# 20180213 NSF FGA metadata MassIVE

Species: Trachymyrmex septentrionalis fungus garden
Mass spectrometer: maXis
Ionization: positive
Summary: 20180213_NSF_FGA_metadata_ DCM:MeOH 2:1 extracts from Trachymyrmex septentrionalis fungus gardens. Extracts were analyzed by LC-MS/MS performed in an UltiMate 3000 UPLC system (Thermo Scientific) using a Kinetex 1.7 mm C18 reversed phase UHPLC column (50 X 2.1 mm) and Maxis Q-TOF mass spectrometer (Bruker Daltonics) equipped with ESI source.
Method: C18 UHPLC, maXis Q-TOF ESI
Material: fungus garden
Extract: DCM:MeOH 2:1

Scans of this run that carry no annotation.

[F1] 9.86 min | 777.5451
{"ms2": [[777.536, 100], [775.522, 51], [267.078, 20], [184.069, 19], [717.523, 19], [285.096, 18], [265.053, 15], [335.198, 14], [203.065, 13], [254.098, 13], [221.085, 12], [200.125, 11], [249.115, 11], [439.195, 10], [139.116, 10], [561.448, 10], [663.397, 10], [718.579, 9], [341.213, 9], [637.458, 9], [135.122, 9], [774.574, 9]]}

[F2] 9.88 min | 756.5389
{"ms2": [[184.084, 100], [615.523, 42], [615.554, 27], [211.148, 25], [616.568, 20], [267.076, 19], [263.095, 17], [616.519, 17], [347.156, 17], [616.606, 15], [268.086, 15], [213.112, 15], [110.101, 14], [121.091, 14], [179.160, 13], [355.164, 13], [754.534, 13], [411.292, 13], [603.542, 12], [490.160, 12], [741.557, 12], [195.035, 12]]}

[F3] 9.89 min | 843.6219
{"ms2": [[843.612, 100], [783.580, 46], [563.225, 30], [117.058, 28], [841.579, 21], [727.389, 18], [296.149, 17], [841.634, 16], [784.596, 16], [601.400, 15], [169.143, 15], [819.426, 15], [619.274, 14], [842.119, 14], [119.074, 14], [317.136, 14], [107.046, 14], [237.123, 14], [362.350, 14], [564.241, 14], [95.087, 14], [273.176, 14]]}

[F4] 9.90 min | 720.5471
{"ms2": [[496.304, 100], [608.389, 95], [608.428, 90], [372.257, 50], [548.388, 48], [324.143, 47], [436.273, 46], [260.133, 45], [497.285, 43], [566.425, 38], [278.146, 34], [717.461, 33], [95.091, 28], [242.104, 28], [609.395, 28], [502.410, 27], [102.089, 27], [281.130, 25], [612.841, 24], [437.273, 24], [280.158, 24], [444.430, 24]]}

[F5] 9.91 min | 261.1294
{"ms2": [[261.131, 100], [160.093, 10], [170.100, 10], [233.898, 8]]}

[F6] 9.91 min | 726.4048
{"ms2": [[726.403, 100], [724.387, 51], [722.554, 26], [610.420, 16], [131.106, 15], [722.591, 15], [155.176, 15], [723.473, 12], [345.236, 12], [261.241, 12], [537.148, 12], [607.544, 12], [159.107, 11], [282.273, 11], [278.169, 11], [337.147, 11], [629.541, 11], [253.252, 10], [609.434, 10], [245.186, 10], [167.993, 10], [392.308, 10]]}

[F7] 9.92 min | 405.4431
{"ms2": [[97.105, 100], [111.108, 41], [125.119, 12], [99.118, 12], [95.080, 10], [156.159, 9], [127.147, 8], [109.065, 8], [167.981, 7], [207.092, 7], [109.095, 6], [403.248, 5], [97.025, 4], [103.101, 3]]}

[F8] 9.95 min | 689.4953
{"ms2": [[577.372, 100], [578.360, 34], [465.236, 33], [327.287, 21], [353.122, 17], [429.270, 16], [253.093, 15], [363.275, 14], [448.259, 14], [687.495, 14], [199.142, 13], [155.035, 13], [152.181, 12], [183.062, 12], [196.067, 12], [467.277, 12], [305.076, 11], [633.412, 11], [629.425, 11], [575.400, 11], [240.051, 11], [686.088, 11]]}

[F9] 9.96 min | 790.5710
{"ms2": [[790.581, 100], [786.602, 34], [787.591, 31], [788.581, 10], [394.177, 9], [678.453, 9], [548.393, 8], [788.650, 8], [674.458, 8], [184.078, 6], [619.437, 6], [101.058, 6], [618.433, 6], [676.471, 6], [436.272, 6], [167.055, 5], [211.089, 5], [163.155, 5], [175.103, 5], [659.441, 5], [369.150, 5], [673.443, 5]]}

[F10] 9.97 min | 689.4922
{"ms2": [[577.369, 100], [578.410, 60], [465.250, 37], [687.560, 30], [578.360, 29], [217.055, 25], [466.246, 24], [577.251, 21], [591.570, 20], [539.982, 20], [165.167, 19], [253.088, 19], [118.971, 19], [275.318, 18], [125.085, 18], [219.038, 18], [216.045, 17], [577.440, 17], [405.258, 17], [504.343, 17], [210.043, 17], [391.307, 17]]}

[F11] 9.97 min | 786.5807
{"ms2": [[674.503, 100], [184.072, 67], [784.599, 55], [675.525, 47], [675.483, 41], [562.362, 39], [184.098, 38], [365.257, 37], [784.525, 36], [287.210, 34], [678.439, 33], [674.407, 32], [783.576, 32], [105.069, 29], [185.085, 29], [529.336, 28], [674.448, 28], [219.138, 27], [784.558, 27], [135.109, 26], [376.041, 26], [348.183, 25]]}

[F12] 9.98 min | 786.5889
{"ms2": [[786.586, 100], [784.568, 14], [674.459, 12], [184.074, 4], [529.347, 4], [290.135, 3], [126.012, 3], [351.229, 3], [659.445, 3], [195.006, 3], [489.348, 3], [615.485, 3], [434.308, 3], [328.226, 3], [321.227, 3], [531.380, 3], [155.104, 2], [479.388, 2], [161.126, 2], [305.166, 2], [577.521, 2], [721.528, 2]]}

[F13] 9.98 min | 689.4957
{"ms2": [[689.493, 100], [579.387, 29], [577.367, 26], [686.472, 16], [241.067, 14], [465.241, 11], [580.395, 8], [578.370, 8], [195.067, 7], [467.265, 6], [199.082, 6], [428.226, 6], [350.241, 5], [227.131, 5], [687.593, 5], [465.111, 5], [676.963, 5], [686.549, 5], [577.309, 5], [179.110, 5], [223.151, 5], [505.326, 5]]}

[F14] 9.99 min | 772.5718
{"ms2": [[335.233, 100], [184.079, 82], [195.005, 44], [391.319, 43], [195.029, 40], [335.190, 38], [378.267, 31], [391.258, 30], [167.098, 27], [269.136, 26], [769.567, 25], [770.578, 24], [392.296, 23], [446.273, 23], [215.063, 23], [335.004, 22], [322.211, 21], [205.086, 21], [325.251, 21], [186.055, 20], [499.476, 20], [575.522, 20]]}

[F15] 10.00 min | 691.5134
{"ms2": [[691.523, 100], [689.500, 30], [579.397, 28], [689.429, 15], [689.553, 15], [467.253, 12], [689.625, 9], [580.376, 8], [467.290, 8], [577.373, 7], [580.466, 6], [467.454, 6], [465.267, 6], [291.115, 5], [597.433, 5], [250.110, 5], [447.211, 4], [448.101, 4], [362.156, 4], [180.079, 4], [578.407, 4], [581.377, 4]]}

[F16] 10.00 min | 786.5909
{"ms2": [[786.590, 100], [784.556, 12], [184.073, 11], [674.458, 11], [675.476, 6], [784.500, 3], [317.201, 3], [672.439, 3], [783.551, 3], [279.079, 2], [544.325, 2], [776.367, 2], [169.048, 2], [489.359, 2], [461.211, 2], [99.048, 2], [197.129, 2], [673.421, 2], [490.339, 2], [614.493, 2], [613.489, 2], [672.384, 2]]}

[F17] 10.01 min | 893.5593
{"ms2": [[539.236, 100], [540.239, 38], [615.243, 22], [893.550, 21], [539.156, 13], [541.239, 12], [616.236, 6], [583.217, 4], [584.189, 4], [538.220, 3], [362.152, 3]]}

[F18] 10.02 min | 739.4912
{"ms2": [[739.496, 100], [737.529, 10], [575.483, 8], [279.121, 5], [391.274, 5], [153.186, 5], [243.229, 5], [736.483, 5], [711.453, 4], [439.336, 4], [601.559, 4], [329.692, 4], [437.306, 4], [161.132, 4], [495.276, 4], [643.479, 3], [536.410, 3], [592.480, 3], [600.526, 3], [214.070, 3], [361.182, 3], [470.343, 3]]}

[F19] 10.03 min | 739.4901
{"ms2": [[739.482, 100], [391.260, 13], [737.569, 11], [391.227, 11], [409.269, 9], [392.261, 7], [580.423, 7], [736.487, 7], [616.250, 6], [249.091, 6], [165.148, 6], [737.483, 6], [393.348, 6], [575.504, 6], [164.141, 5], [705.615, 5], [491.479, 5], [145.103, 5], [652.506, 5], [121.093, 5], [279.088, 5], [265.250, 5]]}

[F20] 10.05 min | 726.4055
{"ms2": [[726.398, 100], [724.369, 57], [724.433, 45], [724.322, 38], [204.136, 27], [133.105, 18], [282.205, 17], [117.082, 16], [724.493, 15], [325.217, 14], [625.474, 14], [434.296, 13], [512.514, 13], [149.129, 13], [163.151, 13], [589.487, 13], [659.499, 13], [420.170, 12], [631.582, 12], [621.503, 12], [358.262, 12], [507.390, 12]]}

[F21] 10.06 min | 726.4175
{"ms2": [[724.389, 100], [724.455, 77], [133.098, 47], [723.600, 47], [651.490, 41], [111.080, 40], [244.093, 39], [120.950, 38], [117.078, 37], [179.062, 36], [216.089, 36], [449.316, 35], [399.376, 33], [611.461, 32], [183.136, 32], [465.158, 32], [381.271, 31], [203.021, 30], [338.194, 30], [722.472, 30], [189.119, 29], [298.246, 28]]}

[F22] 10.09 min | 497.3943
{"ms2": [[497.399, 100], [195.074, 13], [133.100, 10], [202.092, 10], [117.993, 10], [117.957, 9], [318.789, 9], [465.371, 9], [407.807, 8], [191.184, 8], [431.413, 8], [197.062, 7], [172.993, 7], [464.240, 7], [345.969, 7], [347.104, 6], [450.202, 6], [227.122, 6], [163.075, 5], [363.789, 5], [421.415, 4], [494.568, 3]]}

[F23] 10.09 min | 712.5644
{"ms2": [[710.381, 100], [239.056, 52], [221.048, 24], [147.116, 23], [433.342, 23], [492.271, 22], [559.476, 21], [169.058, 19], [111.000, 18], [228.077, 18], [149.059, 18], [317.167, 18], [489.430, 17], [225.121, 16], [125.096, 16], [578.539, 16], [433.285, 15], [241.158, 15], [478.388, 15], [109.023, 15], [642.293, 15], [710.578, 15]]}

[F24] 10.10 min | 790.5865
{"ms2": [[790.584, 100], [548.389, 14], [679.453, 13], [787.605, 11], [123.085, 11], [787.061, 10], [786.617, 10], [788.620, 9], [464.254, 9], [678.468, 8], [576.217, 8], [679.495, 7], [787.500, 7], [185.014, 7], [151.160, 7], [549.407, 7], [235.186, 7], [390.187, 7], [697.630, 7], [324.223, 7], [436.273, 7], [725.529, 6]]}

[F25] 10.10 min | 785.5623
{"ms2": [[785.556, 100], [184.070, 48], [783.559, 41], [185.063, 20], [782.520, 15], [317.231, 15], [648.348, 14], [423.253, 14], [515.423, 14], [279.149, 13], [263.316, 13], [623.388, 13], [133.921, 12], [214.028, 12], [782.576, 12], [261.145, 12], [429.362, 12], [215.157, 11], [349.218, 11], [571.373, 10], [752.408, 10], [201.179, 10]]}

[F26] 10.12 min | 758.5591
{"ms2": [[184.070, 100], [756.476, 15], [95.083, 10], [189.160, 10], [149.128, 9], [718.411, 9], [758.568, 8], [139.149, 8], [263.101, 8], [185.084, 7], [615.579, 7], [756.406, 7], [467.400, 7], [130.069, 7], [411.378, 7], [362.311, 7], [196.120, 7], [219.114, 7], [433.311, 6], [433.178, 6], [503.427, 6], [723.579, 6]]}

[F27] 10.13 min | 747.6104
{"ms2": [[744.529, 100], [744.825, 66], [251.182, 64], [377.329, 62], [745.604, 60], [117.042, 58], [575.491, 57], [155.087, 56], [436.354, 56], [744.923, 53], [722.110, 52], [101.083, 51], [745.522, 50], [112.113, 49], [331.114, 49], [745.232, 48], [490.448, 46], [729.519, 45], [611.459, 44], [744.646, 42], [185.115, 42], [733.506, 42]]}

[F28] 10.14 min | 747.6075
{"ms2": [[747.613, 100], [745.599, 5], [745.179, 2], [744.509, 2], [177.191, 2], [163.968, 2], [142.947, 1], [107.043, 1], [325.277, 1], [159.102, 1], [240.229, 1], [624.991, 1], [319.251, 1], [230.149, 1], [516.299, 1], [454.314, 1], [744.868, 1], [170.222, 1], [194.997, 1], [304.268, 1], [503.301, 1], [271.200, 1]]}

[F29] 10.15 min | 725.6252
{"ms2": [[435.362, 100], [237.217, 86], [181.152, 66], [255.227, 48], [417.355, 45], [163.143, 41], [117.070, 40], [455.384, 35], [453.381, 33], [111.078, 31], [179.142, 30], [454.395, 30], [243.148, 29], [477.238, 29], [189.138, 27], [191.145, 26], [209.184, 26], [149.050, 25], [219.213, 23], [122.103, 23], [445.376, 23], [149.130, 22]]}

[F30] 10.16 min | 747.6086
{"ms2": [[747.609, 100], [745.606, 3], [95.086, 2], [745.557, 2], [744.462, 1], [744.529, 1], [616.542, 1], [549.483, 1], [604.532, 1], [435.312, 1], [531.393, 1], [234.150, 1], [133.108, 1], [279.225, 1], [743.552, 1], [715.552, 1], [744.193, 1], [744.758, 1], [127.116, 1], [493.775, 1], [490.304, 1], [283.161, 1]]}

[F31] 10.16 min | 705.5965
{"ms2": [[705.590, 100], [286.140, 33], [322.162, 28], [304.147, 17], [703.508, 17], [434.278, 14], [462.281, 12], [190.124, 11], [245.099, 10], [350.155, 10], [281.146, 9], [463.295, 7], [574.407, 7], [646.510, 7], [245.122, 6], [701.530, 5], [593.398, 5], [368.194, 5], [271.252, 5], [305.190, 5], [703.571, 5], [273.116, 5]]}

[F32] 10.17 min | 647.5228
{"ms2": [[645.529, 100], [645.455, 52], [153.027, 51], [193.101, 46], [270.241, 45], [364.398, 45], [589.159, 44], [329.005, 42], [387.048, 42], [279.121, 41], [136.038, 41], [365.285, 40], [304.154, 36], [612.398, 36], [177.090, 36], [448.374, 35], [237.197, 34], [563.368, 34], [425.190, 33], [467.968, 33], [363.181, 31], [580.487, 31]]}

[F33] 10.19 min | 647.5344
{"ms2": [[645.533, 100], [107.099, 69], [121.108, 67], [369.264, 63], [174.979, 62], [193.055, 50], [395.376, 49], [645.453, 49], [619.197, 48], [645.582, 48], [327.151, 47], [320.237, 46], [504.325, 45], [357.200, 44], [489.377, 42], [644.577, 42], [295.317, 42], [409.130, 42], [255.171, 41], [587.470, 37], [497.778, 36], [601.422, 35]]}

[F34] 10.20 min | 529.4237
{"ms2": [[529.431, 100], [497.398, 97], [498.402, 40], [499.406, 13], [500.421, 6], [497.335, 5], [297.094, 4], [129.071, 4], [190.139, 4], [526.472, 4], [261.259, 3], [497.300, 3], [101.069, 3]]}

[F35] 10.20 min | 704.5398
{"ms2": [[286.145, 100], [322.181, 66], [434.301, 42], [462.283, 35], [462.319, 32], [304.146, 29], [190.119, 28], [245.112, 26], [350.173, 25], [368.172, 21], [435.290, 18], [575.466, 17], [323.169, 16], [191.127, 16], [702.565, 15], [305.154, 14], [591.395, 14], [325.197, 13], [546.439, 13], [592.458, 13], [188.106, 13], [307.184, 13]]}

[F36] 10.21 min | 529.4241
{"ms2": [[529.424, 100], [497.394, 62], [498.400, 29], [499.371, 5], [499.401, 4]]}

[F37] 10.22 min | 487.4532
{"ms2": [[485.443, 100], [248.957, 82], [172.039, 78], [426.285, 78], [314.002, 74], [430.386, 72], [140.148, 69], [278.202, 69], [371.192, 69], [250.159, 61], [219.001, 59], [377.303, 57], [357.779, 48], [385.199, 47], [305.931, 45]]}

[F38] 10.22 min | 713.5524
{"ms2": [[433.296, 100], [434.314, 43], [711.363, 32], [433.252, 28], [713.557, 28], [692.676, 20], [120.082, 15], [575.392, 14], [435.298, 13], [219.113, 12], [137.047, 12], [298.259, 12], [430.167, 12], [173.087, 12], [433.367, 11], [436.291, 11], [270.066, 11], [242.127, 11], [262.254, 11], [529.419, 11], [605.483, 11], [645.531, 10]]}

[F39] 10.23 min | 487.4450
{"ms2": [[487.450, 100], [119.077, 7], [271.245, 7], [331.235, 6], [239.184, 6], [324.291, 6], [454.374, 6], [168.976, 5], [329.176, 5], [235.094, 4], [485.409, 2]]}

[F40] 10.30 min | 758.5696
{"ms2": [[184.066, 100], [185.072, 12], [117.068, 12], [615.532, 10], [119.084, 10], [758.563, 10], [194.989, 8], [729.950, 8], [755.500, 8], [335.229, 7], [728.459, 7], [109.100, 7], [604.528, 7], [165.132, 6], [196.007, 6], [235.070, 6], [186.074, 6], [576.447, 6], [564.487, 6], [697.336, 6], [125.001, 6], [313.166, 6]]}

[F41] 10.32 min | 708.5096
{"ms2": [[551.328, 100], [495.262, 95], [607.394, 70], [663.453, 64], [552.333, 33], [664.447, 27], [496.267, 26], [608.387, 21], [439.205, 16], [591.520, 10], [350.153, 9], [551.403, 8], [553.327, 7], [665.454, 7], [705.564, 7], [498.298, 6], [705.448, 5], [440.237, 5], [575.462, 5], [363.184, 5], [262.256, 5], [554.326, 5]]}

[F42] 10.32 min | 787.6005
{"ms2": [[124.086, 100], [616.489, 55], [195.001, 47], [785.522, 42], [198.971, 37], [489.432, 31], [615.465, 31], [447.270, 27], [165.087, 27], [390.234, 27], [687.510, 26], [133.098, 26], [785.626, 26], [489.353, 25], [523.017, 25], [225.052, 24], [263.239, 24], [208.821, 24], [529.371, 24], [199.981, 24], [359.264, 24], [615.514, 23]]}

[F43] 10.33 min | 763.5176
{"ms2": [[101.071, 100], [102.074, 16], [184.074, 12], [98.074, 5], [551.302, 4], [664.313, 4], [497.295, 4], [663.455, 4], [761.589, 4], [185.076, 4], [715.290, 4], [495.243, 3], [609.393, 3], [367.209, 3], [327.155, 3], [377.284, 3], [520.337, 3], [577.516, 3], [434.393, 3], [761.067, 3]]}

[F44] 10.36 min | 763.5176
{"ms2": [[101.068, 100], [551.320, 18], [185.074, 12], [607.408, 11], [102.090, 10], [97.074, 9], [219.209, 8], [98.065, 7], [663.508, 7], [184.070, 7], [194.985, 7], [288.118, 6], [440.184, 6], [102.137, 6], [551.370, 6], [102.115, 6], [648.488, 6], [495.272, 5], [145.060, 5], [443.322, 5], [665.426, 5], [662.329, 5]]}

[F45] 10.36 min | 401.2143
{"ms2": [[352.680, 100], [353.670, 33], [353.181, 30], [278.076, 20], [354.175, 18], [264.105, 16], [353.155, 16], [147.116, 15], [230.045, 14], [254.083, 13], [354.654, 12], [373.967, 11], [248.083, 11], [325.673, 11], [337.991, 11], [338.032, 10], [248.056, 9], [267.103, 9], [137.060, 9], [315.017, 9], [373.000, 8], [232.060, 8]]}

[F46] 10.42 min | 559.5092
{"ms2": [[489.475, 100], [135.125, 32], [503.244, 31], [448.283, 28], [457.347, 26], [389.147, 24], [539.351, 24], [481.192, 23], [137.974, 21], [417.236, 20], [251.243, 19], [490.484, 19], [371.281, 18], [431.136, 17], [493.048, 17], [265.144, 15], [367.379, 15], [514.449, 15], [488.903, 11], [522.446, 9], [489.176, 9]]}

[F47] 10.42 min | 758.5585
{"ms2": [[184.072, 100], [185.081, 16], [756.460, 13], [615.502, 12], [137.139, 10], [425.356, 10], [617.558, 10], [756.511, 10], [158.068, 9], [108.096, 9], [256.210, 9], [278.248, 9], [317.191, 9], [123.118, 8], [433.326, 8], [211.035, 8], [755.578, 8], [135.109, 8], [385.329, 7], [186.081, 7], [432.298, 7], [757.042, 7]]}

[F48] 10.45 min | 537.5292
{"ms2": [[282.281, 100], [283.277, 19], [281.288, 18], [282.213, 10], [299.321, 9], [142.938, 6], [498.344, 5], [185.045, 5], [380.257, 4], [243.099, 4], [299.260, 4], [383.844, 4], [282.346, 4], [438.195, 4], [272.153, 4], [271.272, 4], [121.053, 4], [217.081, 4], [535.363, 3], [327.165, 3], [510.403, 3]]}

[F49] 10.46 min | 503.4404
{"ms2": [[503.438, 100], [109.102, 11], [457.270, 10], [501.325, 9], [478.340, 9], [471.432, 8], [229.138, 7], [437.192, 7], [137.131, 6], [193.021, 6], [250.991, 5], [357.187, 5], [500.497, 5], [462.386, 5], [356.244, 5], [262.083, 4], [467.359, 3], [209.174, 3], [500.252, 3]]}

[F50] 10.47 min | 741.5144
{"ms2": [[195.001, 100], [739.467, 49], [173.995, 46], [716.499, 45], [95.084, 39], [615.362, 37], [738.398, 37], [131.085, 35], [617.448, 35], [423.248, 34], [442.254, 33], [739.414, 33], [526.402, 33], [506.274, 33], [619.775, 33], [357.112, 32], [578.552, 31], [636.391, 30], [599.498, 30], [335.214, 30], [244.125, 29], [352.132, 29]]}

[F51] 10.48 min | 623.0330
{"ms2": [[623.028, 100], [540.004, 73], [475.993, 41], [558.025, 32], [393.960, 31], [353.958, 23], [351.959, 20], [477.967, 18], [489.463, 18], [290.922, 17], [457.983, 16], [478.004, 15], [560.471, 15], [311.968, 15], [455.968, 15], [542.017, 14], [191.964, 13], [351.925, 13], [456.013, 13], [619.691, 13], [620.391, 13], [254.933, 12]]}

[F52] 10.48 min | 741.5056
{"ms2": [[741.515, 100], [446.783, 7], [481.425, 7], [170.095, 7], [378.074, 6], [738.491, 6], [277.116, 6], [429.264, 5], [623.527, 5], [739.857, 5], [393.265, 5], [532.020, 5], [390.201, 5], [698.940, 5], [155.020, 5], [175.106, 5], [738.595, 5], [240.102, 5], [198.966, 5], [413.195, 5], [739.426, 4], [508.297, 4]]}

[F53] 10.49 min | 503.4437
{"ms2": [[503.442, 100], [501.362, 5], [279.228, 4], [436.976, 4], [415.434, 4], [196.968, 4], [164.119, 4], [443.257, 4], [201.020, 3], [227.054, 3], [238.975, 3], [457.242, 3], [475.434, 3], [209.133, 3], [246.952, 3], [214.057, 2], [500.800, 2], [348.654, 2]]}

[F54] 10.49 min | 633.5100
{"ms2": [[631.529, 100], [631.570, 99], [235.098, 85], [335.164, 67], [147.103, 53], [236.091, 47], [306.228, 45], [427.292, 44], [235.052, 43], [505.426, 41], [472.002, 40], [307.144, 35], [562.461, 33], [631.469, 33], [198.152, 30], [591.399, 30], [631.616, 30], [277.204, 30], [549.654, 29], [253.126, 29], [608.965, 29], [626.772, 28]]}

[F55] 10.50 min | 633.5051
{"ms2": [[505.445, 100], [131.079, 80], [631.526, 61], [119.099, 53], [631.573, 52], [117.983, 48], [237.127, 47], [631.486, 44], [358.223, 42], [631.736, 41], [323.323, 40], [506.481, 40], [133.090, 39], [630.537, 38], [630.568, 38], [170.023, 34], [467.309, 33], [615.585, 33], [301.268, 33], [265.109, 32], [444.235, 29], [139.076, 28]]}

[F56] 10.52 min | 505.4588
{"ms2": [[505.453, 100], [503.408, 9], [190.106, 7], [117.962, 6], [187.034, 5], [484.451, 5], [457.254, 5], [503.330, 5], [97.990, 5], [315.115, 5], [503.479, 5], [382.407, 4], [462.110, 4], [261.044, 4], [339.298, 3], [501.991, 3], [265.133, 3], [259.108, 3], [429.310, 3], [351.019, 3], [503.243, 3]]}

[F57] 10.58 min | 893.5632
{"ms2": [[539.237, 100], [540.244, 57], [893.559, 52], [615.255, 32], [616.258, 20], [541.244, 11], [583.232, 10], [616.317, 9], [426.228, 5], [539.318, 5], [285.109, 5], [891.747, 5], [539.127, 5], [676.492, 4], [475.376, 4], [538.945, 4], [614.283, 4], [583.574, 4], [482.275, 4], [538.270, 4], [149.080, 4], [617.253, 4]]}

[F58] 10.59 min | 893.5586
{"ms2": [[539.247, 100], [540.248, 36], [893.549, 34], [615.256, 32], [616.254, 11], [617.304, 6], [365.109, 5], [511.229, 4], [538.252, 4], [653.028, 4], [359.246, 3], [583.259, 3], [792.540, 3], [158.959, 3], [889.666, 3], [890.738, 3]]}

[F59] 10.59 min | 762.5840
{"ms2": [[762.589, 100], [184.077, 39], [185.076, 25], [650.476, 24], [351.247, 22], [760.450, 20], [604.446, 20], [448.334, 18], [651.473, 18], [760.171, 15], [487.321, 15], [758.566, 15], [705.825, 15], [760.573, 15], [215.034, 15], [638.482, 14], [660.467, 14], [101.070, 14], [715.945, 13], [124.999, 13], [349.242, 13], [207.127, 13]]}

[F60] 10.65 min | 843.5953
{"ms2": [[843.598, 100], [117.094, 17], [117.965, 16], [839.374, 15], [541.357, 14], [232.194, 14], [249.995, 14], [841.628, 13], [841.596, 13], [735.563, 13], [308.189, 12], [230.077, 12], [284.969, 12], [565.246, 12], [446.959, 11], [507.366, 11], [840.429, 11], [841.464, 11], [702.998, 10], [447.112, 10], [824.428, 10], [697.023, 10]]}

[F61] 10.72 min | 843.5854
{"ms2": [[843.585, 100], [841.462, 21], [267.016, 21], [226.956, 20], [840.419, 20], [308.993, 18], [173.149, 14], [841.610, 13], [813.579, 13], [841.520, 13], [331.173, 13], [378.151, 13], [185.128, 12], [775.569, 11], [481.384, 11], [696.998, 11], [177.001, 10], [327.263, 10], [235.091, 10], [760.499, 10], [825.504, 10], [287.148, 10]]}

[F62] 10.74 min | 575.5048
{"ms2": [[575.501, 100], [130.063, 17], [120.079, 16], [166.080, 11], [488.348, 10], [506.469, 10], [404.270, 8], [573.406, 7], [529.443, 6], [573.510, 5]]}

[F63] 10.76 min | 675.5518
{"ms2": [[675.554, 100], [245.210, 3], [642.462, 2], [199.152, 2], [500.935, 2], [239.115, 2], [133.971, 2], [603.481, 2], [290.081, 2], [379.232, 2], [575.516, 2], [229.095, 2], [437.203, 2], [149.135, 2], [239.147, 2], [277.092, 2], [115.077, 2], [237.222, 2], [239.173, 2], [236.094, 2], [241.070, 2], [247.096, 2]]}
